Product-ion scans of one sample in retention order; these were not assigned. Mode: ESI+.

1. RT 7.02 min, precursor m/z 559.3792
Top (> 60 %): 559.381 | Mid (5–25 %): 479.393; 480.402 | Low (≤ 5 %): 89.061; 133.090; 153.165; 177.111; 201.153; 248.159; 265.096; 266.169; 283.173; 284.178; 285.278; 331.170; 333.145; 439.347; 479.347; 481.402; 497.412; 556.425; 557.454

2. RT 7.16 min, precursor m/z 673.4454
Top (> 60 %): 673.451 | Low (≤ 5 %): 80.946; 89.059; 133.088; 137.140; 165.118; 168.111; 181.052; 244.159; 299.207; 305.150; 319.246; 321.262; 348.163; 348.265; 351.303; 365.317; 372.270; 419.217; 426.379; 595.471; 671.397

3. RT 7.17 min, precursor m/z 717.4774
Top (> 60 %): 717.474 | Mid (5–25 %): 173.151 | Low (≤ 5 %): 95.053; 101.100; 174.158; 193.126; 234.143; 253.194; 284.268; 309.241; 310.153; 339.276; 353.195; 389.255; 403.243; 419.254; 441.217; 634.468; 635.413; 655.484; 675.455; 715.467

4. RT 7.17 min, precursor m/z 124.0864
Top (> 60 %): 124.086 | Mid (5–25 %): 111.936

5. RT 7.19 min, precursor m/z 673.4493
Top (> 60 %): 673.452 | Low (≤ 5 %): 133.086; 165.128; 174.130; 177.114; 337.153; 346.152; 351.233; 357.347; 358.227; 376.214; 423.345; 456.325; 483.318; 485.245; 525.262; 534.341; 550.345; 662.414; 670.509; 671.381; 671.433

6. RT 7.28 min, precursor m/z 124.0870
Top (> 60 %): 124.086 | High (25–60 %): 123.960 | Mid (5–25 %): 124.035

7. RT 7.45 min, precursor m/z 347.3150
Top (> 60 %): 151.098 | High (25–60 %): 89.065 | Mid (5–25 %): 97.106; 109.107; 126.129; 133.091; 162.125; 169.132; 236.238; 241.144; 255.146; 257.150; 263.195; 299.156; 307.269; 327.292; 329.292; 330.292

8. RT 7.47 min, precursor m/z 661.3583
Top (> 60 %): 661.358 | Mid (5–25 %): 541.406 | Low (≤ 5 %): 161.115; 189.127; 195.060; 208.101; 237.069; 265.105; 339.159; 361.269; 365.191; 366.336; 451.108; 471.350; 515.353; 542.412; 557.402; 581.407; 582.383; 621.902; 627.445; 659.399

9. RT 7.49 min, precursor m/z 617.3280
Top (> 60 %): 617.330 | Mid (5–25 %): 537.432 | Low (≤ 5 %): 134.088; 195.066; 211.240; 239.085; 243.119; 265.106; 265.164; 283.179; 317.175; 327.203; 353.183; 405.298; 493.354; 495.351; 497.378; 498.383; 513.381; 537.370; 538.430; 615.388

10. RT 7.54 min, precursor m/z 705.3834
Top (> 60 %): 705.382 | Mid (5–25 %): 585.431 | Low (≤ 5 %): 89.062; 177.111; 184.064; 207.013; 229.118; 265.103; 279.160; 283.098; 382.249; 382.312; 415.255; 497.387; 586.437; 587.424; 605.455; 625.430; 625.483; 702.436; 703.420; 703.469

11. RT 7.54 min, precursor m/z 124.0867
Top (> 60 %): 124.086 | Mid (5–25 %): 115.961

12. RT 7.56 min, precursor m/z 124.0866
Top (> 60 %): 124.086 | High (25–60 %): 123.964 | Low (≤ 5 %): 124.172

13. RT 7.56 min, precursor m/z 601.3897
Top (> 60 %): 601.391 | Mid (5–25 %): 543.388 | Low (≤ 5 %): 230.146; 237.169; 243.108; 249.104; 254.134; 289.162; 305.157; 309.131; 319.138; 348.222; 363.161; 364.163; 421.347; 485.297; 544.405; 583.487; 591.371; 598.476; 598.513; 599.417

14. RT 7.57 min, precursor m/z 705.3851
Top (> 60 %): 705.381 | Mid (5–25 %): 585.433 | Low (≤ 5 %): 89.057; 177.118; 209.111; 221.135; 223.170; 243.126; 267.176; 282.133; 283.106; 283.167; 313.316; 491.300; 509.861; 579.972; 586.439; 625.412; 625.495; 626.505; 703.428; 703.453

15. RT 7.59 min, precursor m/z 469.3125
Top (> 60 %): 469.315 | Low (≤ 5 %): 109.064; 214.064; 226.137; 231.083; 261.107; 295.329; 302.188; 312.289; 326.174; 350.190; 352.309; 356.300; 359.217; 367.807; 368.351; 368.377; 369.339; 411.327; 467.267; 467.332; 467.521

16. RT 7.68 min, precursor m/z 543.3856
Top (> 60 %): 543.388 | Low (≤ 5 %): 133.082; 137.060; 139.016; 165.056; 177.112; 181.090; 193.116; 211.118; 217.118; 225.259; 227.130; 243.120; 283.180; 287.138; 311.149; 329.158; 351.322; 405.304; 483.341; 540.348; 541.415

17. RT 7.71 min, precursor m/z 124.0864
Top (> 60 %): 124.084 | High (25–60 %): 123.963 | Low (≤ 5 %): 124.463; 124.514

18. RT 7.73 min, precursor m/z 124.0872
Top (> 60 %): 124.087 | Mid (5–25 %): 123.970

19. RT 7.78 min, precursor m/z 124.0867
Top (> 60 %): 124.086 | Mid (5–25 %): 97.098

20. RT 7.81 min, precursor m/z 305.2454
Top (> 60 %): 143.101; 193.082; 287.169 | High (25–60 %): 269.147; 271.244; 289.167 | Mid (5–25 %): 287.232

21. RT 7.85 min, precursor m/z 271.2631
Top (> 60 %): 271.266 | Mid (5–25 %): 85.098; 95.090; 117.089; 125.096; 173.157; 209.193; 249.878 | Low (≤ 5 %): 111.083; 118.101; 133.103; 195.169; 268.261

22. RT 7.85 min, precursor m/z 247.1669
Top (> 60 %): 124.086 | Mid (5–25 %): 125.063; 125.089; 189.114; 206.129

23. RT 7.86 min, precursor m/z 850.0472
Top (> 60 %): 807.996 | High (25–60 %): 850.042 | Mid (5–25 %): 164.151; 225.924; 227.192; 236.956; 244.083; 253.099; 267.166; 297.924; 317.929; 349.197; 392.154; 414.180; 420.325; 452.940; 457.295; 543.962; 675.980; 808.997; 816.914; 847.571

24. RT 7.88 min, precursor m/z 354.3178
Top (> 60 %): 331.304 | High (25–60 %): 163.111; 354.323 | Mid (5–25 %): 165.091; 171.139; 181.086; 227.197; 247.205; 257.238; 265.111; 285.089; 297.138; 313.274; 333.300; 335.314; 336.328; 337.418; 339.301; 349.315; 352.248; 352.282

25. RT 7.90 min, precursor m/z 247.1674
Top (> 60 %): 124.086; 247.169 | High (25–60 %): 165.112

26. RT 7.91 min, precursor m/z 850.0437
Top (> 60 %): 808.000 | High (25–60 %): 850.046 | Mid (5–25 %): 175.110; 175.987; 232.914; 237.140; 248.909; 255.952; 299.924; 359.953; 423.335; 431.962; 455.329; 543.292; 543.961; 563.967; 633.478; 705.518; 808.986; 847.568 | Low (≤ 5 %): 140.114; 245.936

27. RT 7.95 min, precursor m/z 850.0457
Top (> 60 %): 808.000 | High (25–60 %): 850.053 | Mid (5–25 %): 163.151; 175.093; 215.107; 256.221; 275.157; 278.111; 319.929; 340.933; 437.315; 488.333; 543.945; 563.967; 569.353; 581.398; 649.406; 655.980; 675.987; 809.011; 847.540; 847.590

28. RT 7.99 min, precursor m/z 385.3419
Top (> 60 %): 385.345 | High (25–60 %): 159.115; 163.152; 367.345; 368.346; 368.387; 383.267 | Mid (5–25 %): 109.095; 135.115; 145.104; 165.119; 171.116; 185.136; 191.143; 213.167; 217.159; 219.162; 254.209; 293.289; 339.307; 383.327; 383.374

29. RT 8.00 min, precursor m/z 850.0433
Top (> 60 %): 807.998 | Mid (5–25 %): 117.090; 137.096; 161.106; 212.914; 311.293; 319.936; 329.976; 339.944; 386.390; 412.410; 419.221; 451.949; 543.958; 563.965; 583.974; 655.995; 675.982; 791.562; 809.013; 809.992; 847.569

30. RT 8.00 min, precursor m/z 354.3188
Top (> 60 %): 331.306; 354.316 | High (25–60 %): 98.109; 273.254; 332.305; 349.326 | Mid (5–25 %): 99.058; 101.057; 130.111; 141.064; 177.089; 230.124; 231.214; 233.193; 235.153; 289.238; 291.275; 301.276; 307.260; 313.302; 332.272; 333.316

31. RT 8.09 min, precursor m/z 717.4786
Top (> 60 %): 717.478 | Low (≤ 5 %): 95.048; 101.064; 103.037; 104.068; 250.108; 251.165; 265.096; 275.173; 283.124; 311.290; 325.250; 345.159; 418.196; 451.217; 600.453; 639.510; 659.472; 660.412; 660.465; 714.465; 714.530

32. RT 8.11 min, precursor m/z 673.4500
Top (> 60 %): 673.449 | Mid (5–25 %): 615.455 | Low (≤ 5 %): 233.177; 237.236; 239.087; 257.137; 266.098; 269.097; 316.846; 321.234; 363.160; 383.285; 389.183; 497.341; 531.285; 555.420; 570.480; 595.424; 595.460; 616.447; 660.430; 671.462

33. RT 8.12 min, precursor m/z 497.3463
Top (> 60 %): 497.347 | Mid (5–25 %): 495.342; 495.840 | Low (≤ 5 %): 123.124; 159.084; 165.125; 177.094; 201.165; 212.241; 222.127; 234.822; 251.198; 265.169; 293.138; 313.296; 425.320; 431.277; 434.850; 459.305; 481.392; 483.388; 494.441

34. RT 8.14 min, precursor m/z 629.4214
Top (> 60 %): 629.424 | Mid (5–25 %): 136.090; 187.054; 247.163; 273.151; 295.231; 297.139; 303.276; 313.274; 323.119; 336.260; 358.337; 437.337; 487.341; 545.365; 551.445; 573.409; 585.346; 626.465; 627.334; 627.426; 627.515

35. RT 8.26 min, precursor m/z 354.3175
Top (> 60 %): 331.300; 354.314 | High (25–60 %): 313.285; 332.304 | Mid (5–25 %): 100.116; 117.073; 183.118; 209.197; 237.114; 250.161; 253.285; 291.264; 293.173; 314.289; 317.251; 327.301; 333.296; 349.316; 352.240 | Low (≤ 5 %): 313.016; 314.132; 314.743

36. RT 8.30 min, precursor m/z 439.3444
Top (> 60 %): 121.099; 175.150; 301.212; 352.307 | High (25–60 %): 164.152; 167.108; 183.141; 185.131; 189.122; 201.164; 217.205; 219.133; 219.177; 228.182; 255.234; 283.205; 283.236; 301.255; 302.225; 315.210; 337.300; 424.200

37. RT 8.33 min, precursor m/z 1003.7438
Top (> 60 %): 173.154 | High (25–60 %): 115.111; 231.196 | Mid (5–25 %): 117.092; 174.157; 191.162; 232.197; 233.174; 247.185; 249.216; 289.235; 291.213; 307.247; 347.271 | Low (≤ 5 %): 101.092; 116.119; 190.151; 366.305; 405.337; 463.375; 521.392; 580.446

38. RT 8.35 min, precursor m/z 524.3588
Top (> 60 %): 524.364 | High (25–60 %): 173.148 | Mid (5–25 %): 94.067; 99.044; 115.108; 125.138; 141.090; 172.864; 181.123; 205.083; 226.225; 227.129; 243.123; 249.142; 271.239; 273.168; 294.287; 299.181; 347.271; 447.279; 514.358; 522.375

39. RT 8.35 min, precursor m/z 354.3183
Top (> 60 %): 331.304; 354.318 | High (25–60 %): 312.322 | Mid (5–25 %): 97.044; 123.037; 131.083; 175.111; 244.141; 289.292; 293.261; 295.282; 297.189; 311.187; 332.308; 335.296; 352.161 | Low (≤ 5 %): 225.159

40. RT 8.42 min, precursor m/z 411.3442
Top (> 60 %): 411.348 | Mid (5–25 %): 97.097; 109.098; 110.099; 127.106; 137.089; 139.062; 147.113; 161.143; 223.149; 233.226; 239.186; 267.124; 273.228; 301.139; 339.299; 393.373; 394.276; 395.358; 396.363; 396.390; 409.234

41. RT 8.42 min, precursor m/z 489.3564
Top (> 60 %): 233.116; 489.351 | Mid (5–25 %): 97.065; 105.069; 163.146; 234.125; 235.126; 235.143; 235.869; 237.152; 295.226; 333.189; 487.383 | Low (≤ 5 %): 169.035; 177.088; 221.155; 239.113; 316.199; 441.375; 442.806; 468.348; 487.340

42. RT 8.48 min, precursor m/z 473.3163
Top (> 60 %): 249.067; 305.130; 361.195 | High (25–60 %): 362.198; 417.256 | Mid (5–25 %): 109.062; 190.111; 250.070; 306.135; 363.204; 400.000; 418.256; 471.344 | Low (≤ 5 %): 137.092; 148.092; 201.164; 245.149; 271.229; 328.292; 361.736; 363.174; 419.254

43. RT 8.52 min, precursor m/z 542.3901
Top (> 60 %): 115.112; 173.154 | High (25–60 %): 117.091 | Mid (5–25 %): 81.029; 116.115; 174.158; 175.131; 214.159; 231.196; 233.174; 243.175; 249.205; 251.188; 255.159; 289.236; 311.221; 347.283; 369.265; 371.233; 387.271; 429.278; 487.311

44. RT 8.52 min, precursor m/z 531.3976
Top (> 60 %): 115.111; 117.091; 173.155; 175.133 | High (25–60 %): 233.177 | Mid (5–25 %): 99.081; 101.096; 115.074; 116.116; 118.096; 174.155; 175.165; 176.132; 231.200; 249.105; 251.187; 291.214; 349.262; 350.262; 425.312; 531.400 | Low (≤ 5 %): 157.123

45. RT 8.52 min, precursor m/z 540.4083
Top (> 60 %): 115.113; 173.155 | High (25–60 %): 231.197 | Mid (5–25 %): 81.032; 117.093; 175.133; 185.132; 214.153; 233.175; 234.178; 281.292; 282.280; 283.279; 291.219; 369.256; 387.275; 429.281; 445.315; 485.339; 487.320; 537.530; 538.534

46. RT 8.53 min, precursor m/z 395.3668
Top (> 60 %): 393.301; 395.362 | Mid (5–25 %): 95.084; 142.083; 143.106; 169.123; 181.091; 243.209; 265.252; 318.816; 338.334; 377.226; 393.149; 393.224

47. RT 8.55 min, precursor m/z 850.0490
Top (> 60 %): 808.001 | High (25–60 %): 850.048 | Mid (5–25 %): 171.106; 236.959; 248.920; 319.939; 523.955; 543.985; 675.973; 808.993; 847.554 | Low (≤ 5 %): 97.067; 99.082; 272.203; 308.269; 335.293; 431.952; 583.986; 683.423; 695.971; 769.939; 847.638

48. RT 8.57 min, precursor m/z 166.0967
Top (> 60 %): 84.042; 124.083

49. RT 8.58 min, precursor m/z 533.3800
Top (> 60 %): 173.152 | High (25–60 %): 97.064; 99.082; 115.110; 117.093; 175.131; 199.176; 291.216; 311.256; 363.170; 385.374; 531.363; 531.384 | Mid (5–25 %): 116.114; 158.116; 177.111; 233.173; 251.193; 276.210; 317.264; 349.250; 353.321

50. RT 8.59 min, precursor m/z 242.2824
Top (> 60 %): 242.282 | Mid (5–25 %): 125.062

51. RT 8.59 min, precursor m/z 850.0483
Top (> 60 %): 807.998 | Mid (5–25 %): 411.931; 533.383; 563.958; 675.981; 809.002; 850.039 | Low (≤ 5 %): 101.061; 233.073; 245.938; 252.175; 297.929; 299.932; 319.947; 358.150; 425.310; 453.229; 461.997; 519.403; 543.954; 694.001; 695.982

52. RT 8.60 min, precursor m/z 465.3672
Top (> 60 %): 98.097; 182.112; 223.060; 249.187; 250.258; 272.234; 281.296; 447.400; 463.363 | High (25–60 %): 97.065; 163.149; 184.212; 233.082; 362.227; 377.186; 407.184; 422.298; 445.361; 447.371

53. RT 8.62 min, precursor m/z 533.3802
Top (> 60 %): 533.380 | Mid (5–25 %): 89.058; 101.093; 105.068; 106.038; 175.129; 217.123; 233.171; 237.205; 275.125; 277.148; 280.259; 281.277; 296.256; 298.264; 309.248; 407.308; 477.350; 516.482; 517.471; 530.316; 531.401

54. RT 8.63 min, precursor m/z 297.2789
Top (> 60 %): 125.132; 227.197; 247.247; 265.248 | High (25–60 %): 97.063; 135.111; 151.144; 177.167; 178.165; 233.222; 239.125; 251.236; 252.232; 255.105; 257.257; 277.171; 277.211

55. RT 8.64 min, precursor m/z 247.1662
Top (> 60 %): 124.088; 247.164 | High (25–60 %): 155.109; 168.048

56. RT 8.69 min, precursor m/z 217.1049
Top (> 60 %): 217.107 | Mid (5–25 %): 216.080; 217.198

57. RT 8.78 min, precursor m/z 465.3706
Top (> 60 %): 465.375 | High (25–60 %): 118.085; 193.127; 463.289 | Mid (5–25 %): 99.045; 153.097; 178.113; 201.240; 223.174; 237.105; 300.074; 308.193; 335.282; 340.369; 393.216; 446.299; 450.437; 463.381

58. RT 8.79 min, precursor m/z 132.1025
Top (> 60 %): 121.967 | High (25–60 %): 132.106

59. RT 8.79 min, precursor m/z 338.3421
Top (> 60 %): 338.345 | Mid (5–25 %): 87.045; 97.003; 125.130; 127.072; 149.136; 153.047; 157.120; 170.148; 186.039; 212.205; 223.096; 240.232; 261.105; 269.273; 283.147; 291.157; 292.237; 295.245; 303.308; 304.308; 322.328

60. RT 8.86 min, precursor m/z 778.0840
Top (> 60 %): 693.991 | High (25–60 %): 117.089 | Mid (5–25 %): 155.112; 203.147; 221.160; 237.098; 267.069; 301.211; 349.260; 350.272; 417.246; 429.951; 449.954; 511.293; 541.967; 561.956; 621.418; 694.995; 715.064; 736.022; 737.037; 778.077

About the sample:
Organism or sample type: Homo sapiens
Mass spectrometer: maXis
Preparation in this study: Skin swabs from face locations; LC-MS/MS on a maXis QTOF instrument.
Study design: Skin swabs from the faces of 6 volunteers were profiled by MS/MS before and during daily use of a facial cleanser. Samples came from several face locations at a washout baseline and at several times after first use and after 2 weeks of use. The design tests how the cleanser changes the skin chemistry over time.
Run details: treatment: Colgate facial cleanser; material: facial skin swab; time: day 14, 0 hours after use
Title: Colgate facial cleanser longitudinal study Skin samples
